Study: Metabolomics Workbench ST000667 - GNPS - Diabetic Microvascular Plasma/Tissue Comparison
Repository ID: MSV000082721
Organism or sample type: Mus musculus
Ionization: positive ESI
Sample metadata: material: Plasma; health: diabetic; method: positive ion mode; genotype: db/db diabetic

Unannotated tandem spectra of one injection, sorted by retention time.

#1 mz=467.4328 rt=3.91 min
59.0617	30
59.0682	19
260.0192	16
363.0346	25
366.2646	19
399.2423	26
407.1331	20
407.3595	26
409.3649	62
409.3879	100
432.3947	14
449.3889	28
467.4259	82
467.4392	54

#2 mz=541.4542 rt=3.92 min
59.0634	34
165.0916	10
191.1074	12
192.1070	31
212.0984	9
217.0183	17
253.1080	51
254.1137	15
327.2051	23
421.3145	21
481.3023	25
483.3262	11
506.3859	8
524.4006	100

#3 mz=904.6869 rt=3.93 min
887.3665	100
887.6461	5
904.6890	94

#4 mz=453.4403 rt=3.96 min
59.0628	58
133.0830	3
195.0371	4
217.0172	5
239.1493	5
240.1531	5
259.0659	24
371.2862	3
390.9785	4
393.3801	13
435.3190	6
435.3677	6
436.3732	4
453.4398	100

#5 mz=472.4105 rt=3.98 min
59.0627	42
109.1024	4
181.1226	4
195.0323	4
329.9560	5
371.2805	5
411.9551	7
413.2698	5
437.3518	4
437.3877	9
455.3414	10
455.3759	17
455.4081	5
472.4051	100

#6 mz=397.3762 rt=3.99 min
59.0626	65
149.0223	33
150.0304	18
216.9505	42
217.0152	19
256.9647	100
274.9669	12
277.0249	56
295.0180	14
337.0904	13
338.9578	17
352.3555	13
380.2130	34
397.3733	45

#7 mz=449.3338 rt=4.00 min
59.0628	100
195.0323	9
238.9464	5
240.9018	4
274.9802	4
298.9580	3
389.2627	12
389.2976	7
391.2325	7
391.2870	5
449.3291	83

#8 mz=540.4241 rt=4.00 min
165.0893	22
191.1054	36
207.0969	12
209.1185	13
211.0999	12
253.1073	42
271.1146	21
327.2003	42
487.4530	11
505.3793	11
505.4169	11
505.4651	11
522.4120	14
523.3932	100

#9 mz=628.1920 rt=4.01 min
223.0627	25
266.9977	15
281.0502	18
285.0079	6
297.0818	8
299.0612	4
341.0156	15
355.0687	88
371.0996	100
429.0868	16
445.1164	27
593.1526	6
611.1667	5
628.1907	47

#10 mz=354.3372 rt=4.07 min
69.0746	2
81.0710	3
85.1067	1
88.0761	11
95.0839	2
123.1187	1
194.2041	2
236.2437	2
264.2407	1
302.2883	6
320.3052	21
337.2408	2
337.3260	33
354.3366	100

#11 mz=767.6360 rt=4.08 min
119.0851	9
175.1321	19
233.1828	12
291.2135	5
377.0550	5
483.3502	100
571.1583	18
571.1859	5
611.1874	8
649.2024	34
689.2441	49
750.5742	4
750.6000	38
767.6314	46

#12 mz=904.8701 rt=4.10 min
769.2930	7
809.3215	6
885.3638	26
886.3671	5
887.3704	100
888.3735	6
904.8686	6

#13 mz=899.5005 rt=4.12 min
890.3769	4
891.3705	100

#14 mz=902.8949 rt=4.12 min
649.2075	3
689.2376	5
767.2852	11
807.3157	8
885.3600	100
886.3644	38

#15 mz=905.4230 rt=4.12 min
770.2945	4
810.3285	4
885.3608	23
886.3665	19
887.3640	6
888.3729	100

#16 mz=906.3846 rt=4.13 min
768.2856	4
770.2932	3
771.2993	4
811.3166	4
885.3592	13
886.3620	33
887.3674	25
888.3723	18
889.3750	100
906.3832	20

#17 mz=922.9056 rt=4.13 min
767.2839	4
807.3107	3
885.3610	100
902.3873	15

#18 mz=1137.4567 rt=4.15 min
195.0347	7
253.0868	24
885.3639	4
943.4119	100
1137.4451	18

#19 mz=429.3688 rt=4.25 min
58.8896	4
59.0635	78
97.0986	6
116.9676	2
150.1624	4
195.0303	23
235.0638	9
329.0071	31
351.2568	11
371.0289	8
371.0574	58
429.3691	100

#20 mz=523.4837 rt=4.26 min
59.0619	30
195.0421	12
315.0249	20
391.3430	6
430.1081	6
463.2575	12
523.4764	100

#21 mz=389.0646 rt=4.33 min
116.9681	30
134.9781	4
195.0356	100
371.0548	19
389.0630	7

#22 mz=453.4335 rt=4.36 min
59.0624	59
123.1156	5
133.0838	5
195.0318	23
217.0166	24
217.0978	7
217.1103	7
239.1524	19
240.1559	23
259.0644	100
315.1237	13
394.3246	15
418.3600	10
436.4001	15

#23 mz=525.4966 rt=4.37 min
59.0633	69
123.1124	2
184.0724	9
195.0352	5
339.0032	4
432.0872	4
465.2322	2
465.2672	15
465.3418	2
490.4399	15
507.2460	9
508.4024	13
508.4482	9
525.4935	100

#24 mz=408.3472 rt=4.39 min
107.0492	17
113.1350	9
149.0230	100
149.0612	29
167.0335	14
167.0703	37
195.1236	10
279.1613	11
335.2559	26
373.3113	6
391.2841	50
391.3171	9
391.3397	21
408.3448	47

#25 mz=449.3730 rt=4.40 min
59.0627	100
116.9683	6
194.9656	5
195.0373	19
238.9543	6
256.9579	11
282.9650	6
300.9457	11
300.9819	6
338.9304	6
344.6680	6
344.9419	5
346.9355	14
383.2826	5

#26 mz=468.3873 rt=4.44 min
59.0620	5
89.0606	8
127.1143	5
133.0870	8
167.0729	10
177.1163	6
283.1735	58
427.2856	11
433.3985	23
451.2306	6
451.3721	43
451.3984	6
451.4276	6
468.3934	100

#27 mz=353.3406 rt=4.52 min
55.0570	19
146.8701	29
148.8905	49
232.9850	83
250.9961	60
268.9995	11
293.0006	100
295.3028	6
295.3258	11
317.3146	6
335.3414	24
336.2595	12
336.2932	24
336.3190	24

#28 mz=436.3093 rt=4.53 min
98.9762	3
372.2568	3
374.2715	11
376.2878	58
392.2850	4
394.2975	22
436.3087	100

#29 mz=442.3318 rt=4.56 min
104.9920	25
137.1314	4
360.3225	100
384.3104	7
435.3976	7

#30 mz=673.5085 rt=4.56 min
184.0723	100
335.1267	30
336.1301	24
463.4114	4
505.2607	12
548.0165	12

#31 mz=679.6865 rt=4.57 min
304.3055	6
305.3102	7
305.3274	4
321.3228	5
322.3253	7
323.3234	13
325.3231	7
338.3437	29
339.3438	75
340.3479	100
341.0906	15
341.3499	73
342.3599	23
679.6845	60

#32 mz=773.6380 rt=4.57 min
376.2876	9
394.2983	6
436.3086	100
454.3166	4
773.6375	49

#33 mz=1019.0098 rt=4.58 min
343.3463	6
344.3484	100
681.6802	78
1019.0099	10

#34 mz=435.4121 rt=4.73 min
59.0630	8
109.1029	16
137.1354	13
151.1490	13
165.1683	8
179.1760	5
195.0341	14
314.9856	61
374.9449	8
375.0090	27
400.3233	8
416.0866	5
418.1641	26
435.4186	100

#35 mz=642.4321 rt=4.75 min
239.2339	25
371.0515	23
372.0564	37
385.2904	51
390.0795	24
448.3861	20
467.3534	32
487.3429	61
505.3480	100
566.0862	42
607.5071	23
625.3146	28
625.4111	92
642.4307	58

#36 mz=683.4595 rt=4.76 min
59.0643	11
195.0401	9
489.3970	11
493.3847	16
494.4064	10
500.4495	17
563.2831	22
621.4057	18
621.4350	17
623.2191	12
623.3206	40
624.4194	14
624.4501	15
683.4620	100

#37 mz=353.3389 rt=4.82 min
83.0853	15
128.9536	11
146.8728	16
148.8904	28
232.9793	100
250.9295	10
250.9966	44
251.9399	14
293.0029	98
293.0462	19
311.0103	23
311.0264	12
335.3163	8
353.3391	68

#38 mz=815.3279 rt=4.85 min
195.0363	71
603.0314	6
621.0524	13
632.8576	2
795.2498	3
815.3350	100

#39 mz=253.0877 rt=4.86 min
59.0628	36
88.9369	4
114.9527	3
116.9680	81
134.9785	5
195.0354	100
253.0894	10

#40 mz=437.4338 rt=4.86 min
57.0733	11
59.0615	20
69.0746	14
71.0867	27
138.1266	16
149.0260	27
150.0255	28
153.1439	14
256.9596	28
274.9722	22
276.1696	31
314.9901	14
420.3221	100
420.4040	16

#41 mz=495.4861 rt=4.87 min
59.0634	60
375.1783	2
435.1127	9
437.4085	18
437.4214	11
454.3418	7
495.4831	100

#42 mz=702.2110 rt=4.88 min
223.0645	16
266.9980	12
281.0507	22
297.0840	13
299.0650	6
341.0177	32
355.0691	83
359.0298	6
371.1005	80
429.0874	57
445.1205	55
519.1357	6
667.1715	17
702.2123	100

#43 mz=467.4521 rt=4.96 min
59.0609	100
81.0688	9
83.0857	4
101.1101	5
109.0998	15
175.0102	13
233.0028	7
273.1641	32
345.0965	9
363.0351	18
414.3817	30
449.4264	17
458.7937	21

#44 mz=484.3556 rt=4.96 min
175.0161	11
231.0789	18
355.2010	42
411.2664	100
467.3263	12

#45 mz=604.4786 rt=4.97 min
59.0630	11
177.1357	5
195.0345	11
207.1050	12
237.0737	6
263.1650	11
267.1520	4
369.1608	5
441.3214	9
442.2974	16
559.4650	13
586.3660	9
587.4585	15
604.4821	100

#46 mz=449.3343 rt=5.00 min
59.0632	59
197.0438	10
238.9496	4
256.2171	12
256.9337	12
299.9460	4
431.3326	5
449.3383	100

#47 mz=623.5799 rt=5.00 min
59.0622	19
67.0355	5
195.0342	14
286.2432	11
329.0064	5
485.4023	12
547.5198	21
563.2740	13
581.3025	13
588.4615	3
623.5757	100

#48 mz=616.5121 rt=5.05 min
59.0622	8
195.0352	2
217.0203	2
255.1949	3
313.2778	4
327.2496	8
339.2897	7
455.3065	3
498.1418	2
557.1619	12
599.3967	6
599.4532	8
599.4815	8
616.5128	100

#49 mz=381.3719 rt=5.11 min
81.0702	27
172.9420	40
200.9711	25
216.9858	26
233.0011	20
234.9970	13
239.0010	100
240.9908	47
260.9546	53
260.9686	14
260.9937	14
261.0313	21
321.0057	92
381.3729	60

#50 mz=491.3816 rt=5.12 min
59.0627	52
195.0354	3
343.0108	2
456.3824	3
491.3836	100

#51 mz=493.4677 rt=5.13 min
59.0623	9
195.0308	13
238.9966	15
251.0537	7
252.0506	15
307.1107	19
308.1084	10
363.1756	14
364.1773	52
412.1016	13
419.2368	19
420.2390	51
476.2979	48
493.4706	100

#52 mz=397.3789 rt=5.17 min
59.0640	54
141.1327	24
149.0238	33
150.0252	40
216.9534	42
217.0188	32
234.9614	18
256.9652	100
336.9538	21
337.0496	40
380.2208	11
380.3474	11
380.3681	17
397.3732	46

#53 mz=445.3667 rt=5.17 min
59.0633	24
128.9574	16
139.0767	9
163.1506	9
165.0879	22
193.0809	13
296.9812	12
297.0129	12
307.2939	13
322.9142	9
340.9552	9
340.9982	13
428.3618	100
445.3728	99

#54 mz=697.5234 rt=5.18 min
59.0637	1
217.0167	1
503.4357	2
503.4518	2
503.4700	2
514.4598	17
573.2596	1
593.1667	1
637.2310	1
638.4456	30
697.5199	100

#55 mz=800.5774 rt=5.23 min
146.9811	5
184.0733	30
412.0509	5
595.4698	9
617.4531	90
741.4426	100
782.5608	7

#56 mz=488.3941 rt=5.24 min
57.0747	5
127.0702	4
127.1099	4
195.0331	6
327.2501	100
447.3796	7
471.3383	16

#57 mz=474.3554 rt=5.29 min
105.0336	14
123.0449	11
145.0979	10
155.0875	15
159.0796	27
173.0941	54
195.0291	6
196.0388	8
201.0924	100
237.0846	12
280.1021	6
353.2520	7
439.3313	17
474.3538	76

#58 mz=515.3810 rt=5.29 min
59.0619	43
195.0384	18
334.9203	4
352.8701	11
355.0048	11
355.0806	6
371.0584	13
392.9498	7
454.9656	5
454.9852	7
455.0153	12
457.1001	7
498.3963	8
515.3797	100

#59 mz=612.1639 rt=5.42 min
207.0329	29
223.0652	44
225.0504	6
266.9961	8
281.0494	70
297.0765	30
299.0569	30
355.0693	100
371.0996	12
373.0774	10
457.0091	5
595.1287	13
595.1580	11
612.1608	81

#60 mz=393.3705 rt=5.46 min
57.0738	6
69.0703	3
71.0866	3
95.0870	2
128.9515	3
149.0237	23
150.0275	6
275.2800	6
292.2130	8
375.3477	2
376.2465	4
376.2602	2
376.2807	7
393.3732	100

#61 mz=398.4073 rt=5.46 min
59.0626	100
71.0831	7
180.9790	8
213.1834	9
219.2220	9
241.2086	14
256.9626	7
325.3166	8
340.3595	42
352.3206	8
381.3619	45
381.3751	17
381.3907	9
398.4060	57

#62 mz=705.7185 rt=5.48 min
184.0708	100
339.3493	11
340.3589	69
366.3683	79
366.3961	14
705.7201	24

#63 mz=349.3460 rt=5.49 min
59.0620	4
111.0844	3
161.8506	13
187.8961	7
242.9522	4
265.9680	4
267.0820	8
307.9821	5
325.9876	19
331.2657	9
332.1769	5
349.3464	100

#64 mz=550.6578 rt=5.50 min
59.0628	41
71.0851	10
515.4884	7
532.4423	10
533.4500	100

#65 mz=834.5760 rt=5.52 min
184.0746	7
313.2718	41
355.0766	7
429.3783	5
469.3688	7
489.2944	9
641.4932	4
641.5176	12
649.5133	100
693.4389	18
749.5502	4
752.5134	36
776.5084	8
776.5604	6

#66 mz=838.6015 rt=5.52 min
184.0729	18
778.0251	4
780.5515	100

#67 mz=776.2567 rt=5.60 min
223.0634	14
266.9987	11
281.0504	35
297.0820	13
299.0620	7
341.0174	34
355.0695	100
371.1006	94
389.1107	6
429.0867	48
445.1190	53
503.1061	30
519.1375	13
741.1930	33

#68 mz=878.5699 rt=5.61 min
184.0739	6
601.5168	100
861.5456	13
878.5654	63

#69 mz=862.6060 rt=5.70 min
184.0733	11
804.5491	100
818.5276	4
862.5990	21

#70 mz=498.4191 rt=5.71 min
57.0766	7
151.1454	9
165.0902	100
193.0923	13
211.1000	46
344.9432	22
372.9756	62
463.3795	90
463.4486	20
463.4760	10
481.3912	16
481.4283	16
481.4835	76
498.4249	49

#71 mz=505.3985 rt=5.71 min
59.0626	74
121.0625	7
195.0381	3
444.9756	10
487.3736	15
505.4024	100

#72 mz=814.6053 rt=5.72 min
184.0729	14
756.5508	100
814.6032	19

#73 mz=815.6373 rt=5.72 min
184.0725	13
756.5457	10
757.5525	100

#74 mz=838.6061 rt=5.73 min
184.0730	15
780.5492	100
838.5999	26

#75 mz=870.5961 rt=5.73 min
125.0000	1
184.0735	12
676.4283	1
687.4626	1
751.5219	1
779.5418	1
780.5579	1
810.4775	2
811.4545	2
812.5521	1
812.5843	1
870.5936	100

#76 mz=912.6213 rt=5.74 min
184.0725	11
718.5909	5
852.5332	3
854.5634	100
912.6092	19

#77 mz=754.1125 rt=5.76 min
184.0731	100
185.0744	5
620.4742	21
667.4918	26
668.4785	18
703.5753	7
705.5727	14
725.5490	9
725.5851	14
726.5619	66
727.5423	9
735.5795	5
744.4692	9

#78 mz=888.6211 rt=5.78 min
184.0729	10
830.5677	100
888.6208	16

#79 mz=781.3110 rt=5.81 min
124.9998	4
184.0732	100
185.0759	6

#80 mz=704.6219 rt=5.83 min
125.0003	6
184.0736	100
185.0764	37
686.5648	9
702.3156	4

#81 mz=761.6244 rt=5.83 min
184.0738	29
703.5716	100
761.6254	11

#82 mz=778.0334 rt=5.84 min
184.0724	66
185.0770	5
542.4886	5
543.4763	7
645.4830	7
666.4594	13
725.5541	26
726.5331	5
726.5645	22
756.5477	100
757.5539	60
758.5502	21
758.5739	4
758.5905	4

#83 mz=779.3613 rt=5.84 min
184.0735	66
185.0768	8
574.4774	5
595.4667	18
596.4666	26
619.4628	7
719.4692	9
720.4346	5
720.4633	31
756.5510	53
757.5551	100
758.5589	56
759.5709	8
760.5834	4

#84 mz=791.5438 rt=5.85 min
184.0734	30
780.5500	12
781.5527	12
782.5660	100
783.5680	69
784.5735	9

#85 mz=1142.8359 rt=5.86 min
184.0731	24
666.4780	21
703.5744	100
704.5717	23
725.5581	94
727.5968	10
756.5556	11
778.5413	18
780.5236	26
780.5494	23
802.5101	14
802.5315	44
803.5294	15
804.5484	37

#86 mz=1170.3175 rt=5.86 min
184.0733	17
703.5735	29
704.5728	17
725.5345	13
726.5508	20
744.5522	60
756.5610	34
780.5477	90
781.5579	18
782.5690	100
783.5508	19
802.5216	16
806.5776	20
1170.3203	13

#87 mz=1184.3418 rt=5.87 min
184.0734	16
744.5521	8
745.5565	8
780.5524	40
781.5539	10
782.5675	100
783.5696	30
784.5729	12
803.5331	9
804.5466	76
805.5498	18
806.5631	51
807.5715	15
1184.3270	39

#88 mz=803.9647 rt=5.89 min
184.0727	83
185.0751	5
620.4677	6
744.4644	5
744.5510	7
745.5527	100
782.5650	95
783.5684	92
784.5715	12

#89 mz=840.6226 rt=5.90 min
184.0726	12
782.5634	100
840.6154	14

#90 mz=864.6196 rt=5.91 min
184.0728	11
806.5652	100
864.6161	17

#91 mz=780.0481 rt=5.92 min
146.9803	8
184.0736	100
574.4874	14
595.4677	11
596.4688	66
719.4630	11
720.4604	73
756.5474	23
757.5584	30
758.5616	21
759.5900	12
760.5699	8
778.5162	10
778.5446	9
